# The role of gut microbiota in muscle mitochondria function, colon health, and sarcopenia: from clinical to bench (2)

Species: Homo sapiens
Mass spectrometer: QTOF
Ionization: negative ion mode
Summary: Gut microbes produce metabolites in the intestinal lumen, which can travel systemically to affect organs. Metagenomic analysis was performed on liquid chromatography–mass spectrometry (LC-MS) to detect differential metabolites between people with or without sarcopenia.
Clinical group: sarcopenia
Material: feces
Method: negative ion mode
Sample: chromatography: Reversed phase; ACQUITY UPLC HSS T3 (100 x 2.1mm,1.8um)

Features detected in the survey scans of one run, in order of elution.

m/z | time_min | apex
272.125 | 0.83 | 5.1e2
158.082 | 0.83 | 4.7e2
110.959 | 0.83 | 4.6e2
539.138 | 0.83 | 4.5e2
182.056 | 0.83 | 4.2e2
108.045 | 0.83 | 4.1e2
169.062 | 0.83 | 4.1e2
94.030 | 0.83 | 3.9e2
93.047 | 0.84 | 1.7e3
191.056 | 0.84 | 1.6e3
175.071 | 0.84 | 1.3e3
256.060 | 0.84 | 1.1e3
215.104 | 0.84 | 1.0e3
163.061 | 0.84 | 9.7e2
185.022 | 0.84 | 9.3e2
216.089 | 0.84 | 9.0e2
79.958 | 0.84 | 8.8e2
204.087 | 0.84 | 8.7e2
377.085 | 0.84 | 8.4e2
176.056 | 0.84 | 8.3e2
190.072 | 0.84 | 8.2e2
177.040 | 0.84 | 7.9e2
193.035 | 0.84 | 7.7e2
143.035 | 0.84 | 7.5e2
229.076 | 0.84 | 6.9e2
230.067 | 0.84 | 6.6e2
256.092 | 0.84 | 6.1e2
117.019 | 0.84 | 5.9e2
263.076 | 0.84 | 5.8e2
275.086 | 0.84 | 5.3e2
276.073 | 0.84 | 5.3e2
226.083 | 0.84 | 5.3e2
218.066 | 0.84 | 5.2e2
125.025 | 0.84 | 4.9e2
115.041 | 0.84 | 4.8e2
235.080 | 0.84 | 4.8e2
281.087 | 0.84 | 4.5e2
250.093 | 0.84 | 4.3e2
358.163 | 0.84 | 4.0e2
175.026 | 0.84 | 4.0e2
156.066 | 0.84 | 4.0e2
275.125 | 0.84 | 3.7e2
399.152 | 0.84 | 3.5e2
299.135 | 0.84 | 3.5e2
387.152 | 0.84 | 3.5e2
295.103 | 0.84 | 3.2e2
365.070 | 0.84 | 2.7e2
323.099 | 0.85 | 1.8e3
339.094 | 0.85 | 1.6e3
173.057 | 0.85 | 1.6e3
87.009 | 0.85 | 1.6e3
80.966 | 0.85 | 1.4e3
241.002 | 0.85 | 1.4e3
139.007 | 0.85 | 1.3e3
289.140 | 0.85 | 1.2e3
215.056 | 0.85 | 1.2e3
160.062 | 0.85 | 1.1e3
206.996 | 0.85 | 1.1e3
205.071 | 0.85 | 1.1e3
125.060 | 0.85 | 1.0e3
129.020 | 0.85 | 9.9e2
359.075 | 0.85 | 9.7e2
110.036 | 0.85 | 9.3e2
213.088 | 0.85 | 9.0e2
159.033 | 0.85 | 8.3e2
215.033 | 0.85 | 8.3e2
272.080 | 0.85 | 8.2e2
287.053 | 0.85 | 7.8e2
302.136 | 0.85 | 6.4e2
133.051 | 0.85 | 6.3e2
262.091 | 0.85 | 6.3e2
98.026 | 0.85 | 4.5e2
112.041 | 0.85 | 4.5e2
170.046 | 0.85 | 4.3e2
301.070 | 0.85 | 4.3e2
181.017 | 0.85 | 3.9e2
219.051 | 0.85 | 3.9e2
136.040 | 0.85 | 3.5e2
358.088 | 0.85 | 3.5e2
148.043 | 0.86 | 1.8e3
144.066 | 0.86 | 1.7e3
279.039 | 0.86 | 1.2e3
200.057 | 0.86 | 1.2e3
142.051 | 0.86 | 1.1e3
199.062 | 0.86 | 9.9e2
271.082 | 0.86 | 9.5e2
435.126 | 0.86 | 8.4e2
285.109 | 0.86 | 4.7e2
404.106 | 0.86 | 4.6e2
194.997 | 0.86 | 4.0e2
240.064 | 0.86 | 3.9e2
97.030 | 0.86 | 3.4e2
400.095 | 0.88 | 9.9e2
290.055 | 0.88 | 7.3e2
228.036 | 0.88 | 6.9e2
141.005 | 0.88 | 5.4e2
286.023 | 0.88 | 3.9e2
270.047 | 0.88 | 3.9e2
402.094 | 0.88 | 3.6e2
435.039 | 0.88 | 3.5e2
261.059 | 0.88 | 2.9e2
321.991 | 0.89 | 7.5e2
331.968 | 0.89 | 6.8e2
398.010 | 0.89 | 6.8e2
432.064 | 0.89 | 6.5e2
274.060 | 0.89 | 6.0e2
403.065 | 0.89 | 5.6e2
244.014 | 0.89 | 5.3e2
313.026 | 0.89 | 5.1e2
171.015 | 0.89 | 4.8e2
416.072 | 0.89 | 4.8e2
587.047 | 0.89 | 4.5e2
322.078 | 0.89 | 4.3e2
488.023 | 0.90 | 1.3e3
192.958 | 0.90 | 1.2e3
178.978 | 0.90 | 1.2e3
334.970 | 0.90 | 1.2e3
179.955 | 0.90 | 9.1e2
627.059 | 0.90 | 8.1e2
303.024 | 0.90 | 8.0e2
643.036 | 0.90 | 7.6e2
306.033 | 0.90 | 6.7e2
336.967 | 0.90 | 6.6e2
629.056 | 0.90 | 6.5e2
628.060 | 0.90 | 6.2e2
441.017 | 0.90 | 5.5e2
399.007 | 0.90 | 5.3e2
194.956 | 0.90 | 5.1e2
585.046 | 0.90 | 4.6e2
395.042 | 0.90 | 4.3e2
181.953 | 0.90 | 4.0e2
322.987 | 0.90 | 4.0e2
456.993 | 0.90 | 3.8e2
304.000 | 0.91 | 1.6e3
397.008 | 0.91 | 1.4e3
321.966 | 0.91 | 1.2e3
504.000 | 0.91 | 1.2e3
302.027 | 0.91 | 9.1e2
364.962 | 0.91 | 8.4e2
377.966 | 0.91 | 7.5e2
247.013 | 0.91 | 7.0e2
283.027 | 0.91 | 4.8e2
220.995 | 0.91 | 4.8e2
299.005 | 0.91 | 4.4e2
599.003 | 0.91 | 3.9e2
337.945 | 0.91 | 3.7e2
583.028 | 0.91 | 3.2e2
406.047 | 0.92 | 1.4e3
291.988 | 0.92 | 1.1e3
350.946 | 0.92 | 5.1e2
422.025 | 0.92 | 5.1e2
207.974 | 0.92 | 3.8e2
409.021 | 0.92 | 1.1e3
264.036 | 0.92 | 7.6e2
222.952 | 0.92 | 7.4e2
267.943 | 0.92 | 7.1e2
410.023 | 0.92 | 6.6e2
411.020 | 0.92 | 4.6e2
121.923 | 0.92 | 3.8e2
245.896 | 0.92 | 3.5e2
280.013 | 0.93 | 5.4e2
267.011 | 0.93 | 4.8e2
221.025 | 0.93 | 4.2e2
119.948 | 0.93 | 3.4e2
179.015 | 0.93 | 2.6e2
178.951 | 0.94 | 6.9e2
194.928 | 0.94 | 6.8e2
208.973 | 0.94 | 3.9e2
217.119 | 0.94 | 3.4e2
243.898 | 0.95 | 3.8e2
201.957 | 0.95 | 2.9e2
146.966 | 0.96 | 1.4e3
225.932 | 0.96 | 6.5e2
130.944 | 0.96 | 6.3e2
184.886 | 0.96 | 3.2e2
145.966 | 0.96 | 3.2e2
201.889 | 0.96 | 3.2e2
108.020 | 0.96 | 2.8e2
141.868 | 0.97 | 1.4e3
227.114 | 0.97 | 6.0e2
288.077 | 0.97 | 3.0e2
127.871 | 0.97 | 6.1e2
209.948 | 0.97 | 5.8e2
144.066 | 0.97 | 4.8e2
101.025 | 0.97 | 3.8e2
355.209 | 0.98 | 6.7e2
267.073 | 0.99 | 9.5e2
292.103 | 0.99 | 3.7e2
174.041 | 1.00 | 4.7e2
117.020 | 1.00 | 3.5e2
152.083 | 1.01 | 1.4e3
115.004 | 1.01 | 1.2e3
110.073 | 1.01 | 8.1e2
142.050 | 1.01 | 3.8e2
80.966 | 1.01 | 3.3e2
128.072 | 1.02 | 9.4e2
225.099 | 1.02 | 4.3e2
207.967 | 1.02 | 2.4e2
82.954 | 1.02 | 2.9e2
165.913 | 1.03 | 7.6e2
